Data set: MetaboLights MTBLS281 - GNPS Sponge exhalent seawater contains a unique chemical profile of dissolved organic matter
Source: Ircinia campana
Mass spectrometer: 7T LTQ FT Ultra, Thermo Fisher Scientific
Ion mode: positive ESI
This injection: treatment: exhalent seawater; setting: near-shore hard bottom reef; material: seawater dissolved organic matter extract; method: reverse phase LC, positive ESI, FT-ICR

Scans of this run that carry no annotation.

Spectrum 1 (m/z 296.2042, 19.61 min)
130.092 <11.3> 167.158 <5.3> 210.155 <1.1> 224.266 <1.9> 228.099 <1.6> 236.141 <2.1> 237.090 <1.9> 238.151 <1.3> 248.991 <1.1> 250.237 <8.2> 251.071 <16.1> 252.064 <2.6> 255.093 <2.4> 260.215 <1.6> 261.033 <1.6> 268.007 <2.2> 278.122 <100.0> 279.006 <12.4>.

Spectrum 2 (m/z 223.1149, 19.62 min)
127.044 <1.4> 129.975 <2.9> 131.124 <1.6> 133.014 <1.9> 145.187 <1.2> 146.952 <1.4> 148.030 <8.5> 148.899 <5.3> 150.991 <5.6> 152.983 <2.2> 158.984 <1.2> 161.119 <1.6> 162.963 <100.0> 165.019 <1.3> 167.004 <2.9> 170.984 <1.3> 172.076 <12.6> 176.962 <51.4> 178.181 <1.6> 179.067 <4.0> 180.019 <2.4> 180.988 <8.3> 182.041 <2.7> 187.221 <2.8> 191.069 <2.3> 195.035 <7.5> 204.061 <4.9> 205.093 <87.6> 206.034 <2.3> 207.197 <2.5> 208.091 <1.8>.

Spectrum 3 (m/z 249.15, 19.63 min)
106.960 <3.2> 109.007 <1.8> 121.028 <3.3> 124.141 <1.1> 134.931 <2.2> 136.990 <5.3> 145.138 <1.7> 147.061 <2.2> 149.099 <4.8> 150.946 <13.8> 160.937 <3.5> 163.194 <1.8> 164.911 <100.0> 171.154 <1.3> 173.050 <2.9> 175.076 <4.4> 177.103 <2.4> 178.963 <35.4> 187.100 <5.8> 189.233 <6.4> 190.998 <1.5> 192.971 <26.0> 199.197 <1.6> 200.240 <1.3> 203.141 <7.6> 204.170 <2.0> 205.193 <4.9> 206.183 <3.7> 207.097 <7.4> 213.128 <11.1> 216.992 <1.4> 219.932 <1.6> 221.221 <9.3> 231.033 <68.7> 232.041 <4.0> 249.150 <21.5>.

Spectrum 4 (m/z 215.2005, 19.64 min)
82.941 <2.0> 83.961 <2.2> 94.978 <3.2> 95.884 <1.1> 97.041 <5.1> 108.891 <4.2> 110.082 <3.6> 115.972 <2.3> 120.851 <1.3> 122.960 <2.1> 124.067 <6.4> 138.050 <1.2> 139.060 <1.0> 143.839 <1.7> 155.002 <1.4> 156.066 <3.0> 160.075 <4.3> 170.095 <4.8> 172.109 <1.7> 174.032 <9.3> 175.032 <14.8> 176.189 <2.1> 180.140 <37.3> 183.991 <5.9> 188.070 <10.9> 195.006 <1.1> 198.087 <100.0> 198.942 <5.6> 201.154 <4.9> 207.007 <1.2>.

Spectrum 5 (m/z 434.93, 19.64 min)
144.039 <2.3> 145.097 <2.5> 163.064 <17.1> 179.046 <25.4> 181.149 <6.1> 233.001 <3.8> 266.254 <2.6> 270.946 <3.2> 273.152 <3.6> 289.020 <23.0> 290.191 <2.7> 293.051 <2.8> 306.220 <3.2> 307.082 <15.4> 308.090 <3.6> 329.183 <2.6> 331.281 <3.4> 335.154 <3.2> 336.137 <3.3> 359.973 <3.3> 371.138 <2.7> 372.297 <2.6> 373.230 <4.7> 375.160 <5.5> 377.141 <4.2> 380.169 <3.1> 381.350 <2.7> 389.250 <18.9> 390.264 <3.6> 390.930 <2.9> 393.246 <4.0> 399.254 <14.5> 402.879 <4.7> 416.206 <41.0> 417.081 <100.0> 417.912 <6.1>.

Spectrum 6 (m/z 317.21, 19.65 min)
147.045 <2.8> 161.182 <3.7> 173.099 <1.4> 175.226 <4.2> 177.231 <1.9> 189.065 <5.1> 189.990 <4.9> 191.237 <1.7> 200.960 <2.0> 214.990 <2.7> 217.022 <6.6> 219.141 <2.7> 223.231 <2.0> 229.163 <2.9> 231.234 <1.4> 233.048 <4.4> 234.910 <1.8> 238.181 <1.9> 239.149 <1.4> 241.186 <1.7> 243.063 <4.8> 245.166 <3.2> 253.133 <6.5> 255.121 <4.3> 257.090 <4.5> 261.128 <5.8> 267.293 <1.3> 271.262 <31.4> 273.157 <9.1> 275.150 <1.7> 281.070 <13.5> 285.155 <2.5> 287.208 <3.3> 289.111 <6.8> 299.160 <100.0> 300.141 <2.2>.

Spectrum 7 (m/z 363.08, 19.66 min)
132.936 <3.0> 149.065 <2.3> 161.027 <3.6> 163.142 <2.5> 164.976 <2.6> 166.964 <2.0> 175.047 <13.3> 179.094 <2.6> 189.137 <13.6> 191.162 <2.3> 193.116 <4.0> 199.155 <3.2> 203.168 <4.1> 217.117 <42.3> 218.090 <63.9> 235.131 <18.7> 236.037 <9.3> 237.045 <1.9> 253.017 <2.5> 263.227 <1.9> 289.199 <2.8> 291.211 <2.2> 299.006 <5.4> 303.076 <5.4> 305.140 <2.5> 316.240 <2.4> 317.058 <10.5> 318.046 <2.4> 319.079 <3.5> 321.240 <2.3> 326.235 <2.5> 327.115 <8.8> 335.222 <3.5> 344.186 <9.4> 345.024 <100.0> 346.132 <2.1>.

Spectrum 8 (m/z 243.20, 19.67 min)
109.036 <1.2> 129.079 <1.5> 130.066 <13.2> 131.099 <10.7> 137.057 <1.1> 143.024 <1.0> 169.105 <2.2> 183.063 <1.3> 189.089 <14.4> 197.010 <1.7> 199.160 <1.3> 201.117 <1.2> 207.104 <100.0> 215.019 <1.7> 225.069 <57.8> 225.991 <2.2>.

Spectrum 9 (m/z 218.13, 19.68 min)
77.939 <1.1> 86.000 <2.4> 89.931 <4.4> 103.921 <8.4> 107.957 <1.0> 125.948 <2.6> 132.140 <1.0> 134.049 <4.5> 144.018 <4.2> 146.049 <100.0> 152.068 <6.2> 154.165 <4.1> 158.102 <3.8> 162.024 <37.8> 164.121 <27.0> 167.929 <6.1> 171.080 <1.0> 174.103 <1.2> 175.134 <2.1> 176.014 <26.4> 182.032 <3.5> 185.953 <2.6> 188.071 <4.1> 189.009 <2.6> 190.091 <2.0> 200.062 <17.8> 203.099 <4.7>.

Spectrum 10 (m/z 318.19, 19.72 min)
112.975 <23.4> 134.125 <1.9> 163.173 <3.7> 174.835 <2.6> 184.141 <2.9> 188.235 <3.3> 189.993 <4.2> 192.010 <4.7> 210.998 <2.0> 212.151 <2.0> 216.251 <2.5> 218.164 <2.5> 234.161 <6.2> 241.004 <2.1> 244.047 <4.7> 245.300 <4.3> 246.931 <1.9> 250.221 <1.9> 250.861 <2.7> 254.134 <5.1> 258.132 <3.8> 259.127 <6.9> 260.257 <2.7> 270.209 <2.2> 272.163 <17.6> 273.107 <7.0> 274.211 <5.7> 282.143 <11.2> 286.293 <4.6> 287.188 <2.2> 288.134 <2.4> 289.312 <2.8> 290.091 <7.6> 290.859 <2.6> 300.152 <97.0> 301.044 <100.0>.

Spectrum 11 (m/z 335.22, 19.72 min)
147.194 <1.8> 149.079 <1.7> 161.119 <3.6> 193.136 <1.7> 196.994 <2.2> 201.082 <24.5> 203.108 <2.0> 205.141 <2.0> 207.141 <1.6> 214.954 <1.9> 217.241 <1.9> 229.250 <1.9> 245.226 <2.1> 247.220 <17.5> 249.170 <2.7> 253.273 <2.2> 257.211 <2.0> 261.142 <3.2> 263.192 <3.5> 265.047 <1.5> 267.257 <2.3> 271.146 <12.8> 273.080 <4.4> 275.060 <7.5> 277.061 <2.7> 279.325 <1.9> 289.145 <15.0> 290.174 <3.5> 291.167 <3.5> 293.278 <3.2> 299.068 <14.2> 303.034 <1.9> 307.143 <2.8> 311.786 <1.9> 317.073 <100.0> 317.855 <1.8>.

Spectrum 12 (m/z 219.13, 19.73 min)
85.974 <3.2> 89.938 <7.2> 98.045 <1.8> 103.908 <7.4> 106.878 <3.3> 122.029 <1.6> 134.021 <4.9> 134.863 <1.7> 144.093 <5.4> 145.984 <100.0> 147.008 <27.0> 149.009 <1.9> 152.145 <5.3> 153.120 <2.4> 154.160 <3.2> 155.097 <2.1> 158.118 <2.6> 159.111 <3.0> 161.077 <2.3> 162.035 <40.5> 163.032 <12.5> 164.117 <22.7> 165.076 <15.6> 175.057 <2.2> 176.036 <25.4> 176.976 <10.7> 182.112 <2.0> 183.162 <2.1> 188.076 <4.2> 189.117 <1.8> 190.111 <1.7> 191.052 <4.2> 200.081 <10.3> 201.074 <15.8> 203.215 <7.8> 219.127 <23.0>.

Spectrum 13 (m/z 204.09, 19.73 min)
59.945 <1.0> 83.959 <1.4> 118.908 <1.6> 122.094 <2.6> 123.956 <1.4> 125.930 <67.6> 134.081 <1.5> 138.007 <10.9> 143.920 <3.2> 147.991 <1.6> 161.091 <2.2> 162.099 <4.9> 168.009 <34.9> 171.018 <1.7> 172.026 <1.4> 176.130 <3.8> 183.110 <1.9> 186.027 <100.0> 187.077 <1.0> 189.050 <14.9> 195.081 <1.8>.

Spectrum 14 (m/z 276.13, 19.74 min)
130.164 <5.8> 138.064 <3.0> 147.093 <5.4> 153.964 <2.5> 162.180 <2.4> 164.117 <3.1> 165.074 <7.1> 175.103 <5.2> 177.124 <2.8> 186.107 <13.3> 187.154 <2.3> 190.113 <4.9> 197.179 <4.5> 198.103 <3.7> 198.892 <2.5> 201.159 <2.3> 201.919 <3.8> 203.100 <2.9> 205.142 <10.6> 214.227 <5.9> 216.200 <9.6> 217.157 <6.9> 219.145 <5.9> 220.193 <3.4> 230.134 <28.3> 231.154 <6.5> 232.235 <6.3> 234.215 <13.5> 240.186 <7.1> 244.093 <3.3> 247.249 <3.0> 248.166 <28.1> 257.187 <11.4> 258.063 <100.0> 259.118 <15.5> 261.141 <4.2>.

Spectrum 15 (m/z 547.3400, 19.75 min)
270.208 <2.7> 293.192 <3.2> 329.197 <2.4> 371.222 <4.4> 383.161 <3.5> 401.072 <2.9> 419.103 <16.1> 420.004 <2.8> 421.043 <2.0> 429.392 <7.6> 431.385 <5.1> 435.393 <2.9> 441.240 <3.8> 445.449 <4.5> 446.405 <2.4> 448.498 <2.2> 464.943 <2.1> 471.134 <3.0> 483.197 <8.8> 484.118 <3.7> 485.340 <5.6> 486.180 <2.8> 487.286 <100.0> 488.024 <9.9> 489.158 <4.3> 499.337 <2.1> 501.284 <3.8> 501.886 <3.2> 503.252 <7.1> 504.106 <2.3> 510.964 <8.2> 511.476 <3.2> 512.153 <4.8> 515.360 <3.5> 529.027 <57.5> 530.078 <15.9>.

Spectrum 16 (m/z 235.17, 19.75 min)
107.041 <3.2> 109.046 <2.9> 121.009 <7.7> 123.070 <1.7> 125.078 <2.0> 133.067 <2.8> 135.103 <3.4> 139.004 <2.0> 147.084 <3.8> 149.077 <5.6> 151.083 <5.5> 153.018 <1.9> 159.064 <1.9> 161.026 <5.1> 163.059 <8.0> 164.933 <6.0> 166.014 <1.4> 167.053 <2.8> 175.100 <14.5> 177.050 <5.3> 179.083 <40.2> 189.211 <11.6> 190.126 <1.0> 191.139 <8.1> 192.080 <1.5> 193.125 <18.9> 199.187 <7.2> 202.055 <1.2> 206.138 <1.7> 207.156 <17.0> 217.086 <100.0> 218.009 <10.3> 219.881 <3.0>.

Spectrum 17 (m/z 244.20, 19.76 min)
125.966 <1.4> 128.131 <1.7> 130.142 <4.0> 155.095 <1.4> 156.087 <3.2> 158.033 <1.7> 166.114 <3.8> 167.947 <2.6> 170.080 <1.2> 172.069 <1.1> 176.177 <1.2> 186.103 <1.1> 187.082 <2.0> 188.004 <3.2> 190.170 <14.8> 197.068 <2.0> 199.011 <1.0> 200.024 <3.8> 200.979 <1.6> 202.084 <4.4> 203.056 <2.6> 208.131 <100.0> 213.014 <2.8> 214.966 <1.2> 216.131 <8.4> 217.040 <3.4> 221.796 <1.3> 223.155 <2.1> 223.794 <1.3> 225.233 <1.1> 226.096 <86.8> 227.062 <10.6> 229.163 <2.8>.

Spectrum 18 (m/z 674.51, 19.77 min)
233.096 <5.6> 284.281 <5.6> 328.363 <3.9> 348.985 <11.7> 355.907 <14.5> 367.083 <6.6> 379.060 <7.1> 390.410 <6.3> 406.744 <4.6> 407.263 <8.5> 423.137 <6.7> 431.144 <6.4> 442.896 <4.2> 445.160 <6.1> 510.187 <6.0> 528.057 <5.5> 542.072 <4.7> 547.151 <6.3> 555.777 <4.9> 566.874 <3.9> 593.194 <9.2> 595.295 <7.9> 596.946 <3.7> 613.271 <18.1> 613.972 <4.8> 616.377 <11.2> 620.346 <8.7> 628.284 <6.5> 631.324 <12.0> 638.236 <24.2> 639.120 <24.9> 642.225 <22.1> 646.030 <4.0> 647.570 <4.6> 656.329 <70.9> 657.153 <100.0>.

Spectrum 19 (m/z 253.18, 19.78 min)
100.935 <4.5> 106.995 <4.6> 121.012 <9.6> 133.094 <5.6> 135.047 <5.6> 137.080 <9.3> 139.026 <4.0> 147.042 <51.5> 149.085 <10.6> 150.019 <5.0> 151.040 <14.3> 153.173 <15.7> 155.073 <4.7> 159.163 <6.1> 161.026 <4.4> 163.085 <13.3> 165.011 <8.9> 173.060 <9.1> 175.156 <5.1> 177.024 <5.8> 179.103 <8.1> 181.026 <16.8> 191.080 <27.4> 192.053 <20.8> 193.059 <62.2> 195.093 <5.7> 197.089 <4.7> 200.214 <5.1> 201.148 <17.0> 203.165 <100.0> 204.182 <5.3> 206.072 <5.8> 207.083 <18.9> 219.154 <5.1> 234.150 <17.7> 235.061 <97.5>.

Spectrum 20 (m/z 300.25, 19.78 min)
113.061 <4.4> 125.135 <3.1> 148.132 <5.1> 148.981 <3.9> 154.130 <3.0> 159.167 <3.4> 159.910 <3.8> 171.924 <8.4> 173.105 <2.7> 174.009 <2.9> 186.217 <3.2> 195.221 <4.9> 195.924 <3.0> 200.143 <3.0> 202.054 <11.5> 218.018 <2.8> 222.093 <6.4> 230.081 <4.9> 237.073 <7.3> 240.151 <12.2> 244.208 <4.5> 254.221 <16.1> 255.048 <86.4> 256.035 <5.6> 256.894 <7.4> 258.097 <9.3> 264.285 <3.7> 265.291 <9.1> 268.071 <3.1> 272.251 <7.3> 273.118 <3.0> 278.976 <3.2> 282.106 <100.0> 283.130 <44.3> 285.275 <2.9> 286.216 <3.2>.

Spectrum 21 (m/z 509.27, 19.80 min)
237.270 <2.1> 238.250 <2.0> 259.111 <4.3> 261.170 <2.0> 291.332 <2.5> 321.251 <3.0> 330.262 <2.0> 337.256 <2.5> 339.142 <6.0> 347.115 <15.2> 363.080 <2.8> 381.179 <4.6> 384.404 <2.6> 397.317 <4.2> 401.330 <3.1> 403.306 <2.5> 408.918 <2.6> 412.990 <3.0> 438.787 <2.0> 444.880 <3.3> 446.195 <5.2> 447.122 <3.4> 449.241 <3.4> 459.254 <2.1> 462.870 <8.9> 463.970 <4.5> 465.277 <6.0> 473.114 <19.1> 474.124 <12.4> 477.023 <2.6> 479.732 <2.8> 482.380 <4.0> 490.069 <2.7> 491.035 <100.0> 491.888 <30.5> 494.264 <1.9>.

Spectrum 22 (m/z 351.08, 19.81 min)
107.120 <3.4> 109.076 <1.6> 135.005 <2.7> 152.988 <100.0> 205.090 <3.0> 215.026 <2.2> 217.122 <2.2> 223.112 <3.3> 231.092 <4.1> 239.244 <2.4> 248.976 <1.7> 251.188 <1.9> 259.165 <1.9> 260.937 <1.8> 263.148 <1.4> 271.234 <2.3> 276.070 <1.6> 277.047 <9.7> 279.040 <1.4> 280.935 <1.5> 283.032 <1.5> 287.196 <4.4> 289.154 <1.5> 290.271 <2.3> 291.359 <1.5> 293.213 <2.1> 297.227 <4.0> 305.142 <10.3> 307.065 <3.9> 308.178 <2.2> 314.193 <3.7> 315.280 <10.1> 323.186 <3.7> 332.125 <12.7> 333.044 <83.7> 334.129 <3.2>.

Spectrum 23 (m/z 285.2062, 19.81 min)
161.011 <1.2> 173.114 <1.1> 185.220 <1.2> 187.081 <1.5> 193.052 <1.2> 197.100 <3.7> 199.141 <2.0> 201.134 <2.2> 203.168 <1.5> 207.043 <2.0> 211.156 <1.3> 213.151 <2.0> 215.123 <2.7> 223.096 <1.0> 225.165 <5.7> 226.002 <1.5> 227.072 <1.2> 228.988 <2.9> 231.033 <2.5> 235.019 <3.4> 239.135 <4.7> 241.028 <2.3> 241.972 <1.1> 243.042 <2.2> 249.072 <22.6> 251.102 <1.8> 253.109 <2.3> 257.093 <4.4> 267.089 <100.0> 268.193 <1.0> 270.093 <1.1>.

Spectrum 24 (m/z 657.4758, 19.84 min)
232.970 <13.0> 249.212 <11.1> 267.094 <7.9> 290.730 <21.6> 295.227 <10.4> 309.078 <10.7> 311.245 <8.1> 367.212 <15.1> 403.358 <8.0> 471.486 <7.8> 474.329 <17.8> 481.317 <11.5> 484.381 <8.6> 486.259 <13.1> 493.068 <18.6> 495.164 <11.3> 507.199 <13.2> 529.270 <35.2> 530.517 <16.3> 553.070 <8.5> 558.901 <31.8> 560.826 <12.0> 569.458 <10.1> 577.962 <21.4> 579.083 <10.8> 585.328 <8.2> 603.191 <9.7> 610.649 <28.6> 611.390 <21.1> 613.354 <32.7> 615.253 <9.2> 620.061 <8.6> 621.202 <32.8> 622.969 <8.6> 639.247 <100.0> 640.201 <36.8>.

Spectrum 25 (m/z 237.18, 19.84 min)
94.891 <1.5> 96.947 <1.7> 106.980 <1.8> 108.955 <2.9> 111.000 <1.3> 112.966 <1.3> 123.075 <3.1> 125.097 <3.6> 126.967 <1.1> 135.051 <3.0> 137.132 <1.6> 139.041 <1.2> 145.053 <1.0> 147.135 <2.3> 149.019 <4.9> 150.965 <3.7> 159.170 <3.3> 161.061 <7.5> 163.193 <8.5> 165.054 <5.0> 166.945 <43.3> 172.885 <2.1> 175.105 <5.0> 177.005 <22.0> 178.069 <1.4> 179.020 <4.7> 181.099 <1.9> 193.084 <1.5> 195.179 <5.7> 201.150 <8.3> 209.208 <5.7> 219.144 <100.0> 220.081 <2.4> 222.042 <1.2>.

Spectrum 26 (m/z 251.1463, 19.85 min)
148.975 <22.6> 158.162 <1.2> 163.026 <4.9> 177.007 <3.1> 179.019 <7.9> 180.985 <3.2> 189.094 <1.2> 191.018 <100.0> 199.121 <1.4> 200.118 <6.3> 201.109 <2.3> 205.058 <16.2> 233.125 <16.1>.

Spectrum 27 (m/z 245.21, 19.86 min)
118.932 <1.0> 123.038 <2.7> 136.989 <1.4> 140.170 <1.6> 147.182 <3.1> 148.923 <1.8> 152.888 <1.5> 157.199 <1.5> 161.160 <1.2> 163.192 <5.9> 165.163 <1.6> 173.112 <1.5> 174.990 <6.5> 185.076 <5.2> 189.125 <5.2> 190.966 <1.7> 199.164 <17.0> 201.188 <5.9> 202.038 <1.5> 203.116 <10.3> 204.024 <1.5> 209.024 <3.7> 213.124 <4.6> 215.002 <3.0> 216.034 <1.7> 217.153 <21.4> 224.750 <2.9> 227.102 <100.0> 227.861 <4.8>.

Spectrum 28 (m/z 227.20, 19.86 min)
85.002 <1.5> 95.100 <2.2> 98.956 <1.6> 109.028 <1.7> 129.033 <1.6> 134.968 <2.9> 136.903 <3.1> 139.017 <1.4> 143.013 <5.0> 152.902 <1.2> 155.135 <1.5> 157.077 <7.8> 167.142 <3.9> 168.150 <4.5> 169.173 <1.1> 171.113 <6.1> 181.031 <2.7> 182.994 <1.2> 185.101 <5.8> 187.131 <1.1> 191.109 <28.7> 195.141 <1.3> 199.153 <4.6> 206.857 <1.6> 209.096 <100.0> 210.062 <1.9> 212.164 <2.1>.

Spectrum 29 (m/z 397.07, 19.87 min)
175.152 <3.8> 199.155 <3.9> 200.999 <5.4> 202.250 <1.6> 219.024 <1.5> 232.991 <2.3> 251.033 <20.6> 251.948 <5.3> 252.893 <19.8> 265.214 <1.7> 269.056 <3.5> 270.287 <5.3> 272.982 <2.7> 308.921 <3.9> 315.063 <4.1> 322.932 <3.3> 325.116 <1.9> 333.047 <2.8> 335.157 <4.0> 337.262 <2.9> 339.147 <4.2> 341.273 <2.9> 349.919 <2.6> 351.034 <13.1> 352.245 <4.2> 353.085 <3.8> 359.351 <1.7> 360.304 <1.5> 361.120 <8.0> 365.201 <3.8> 369.174 <3.0> 377.767 <2.0> 378.435 <28.9> 378.990 <100.0> 380.181 <3.1> 388.156 <1.6>.

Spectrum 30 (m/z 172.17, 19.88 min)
73.986 <1.5> 89.041 <2.2> 116.004 <37.1> 130.075 <100.0> 154.053 <3.9> 156.981 <2.4>.
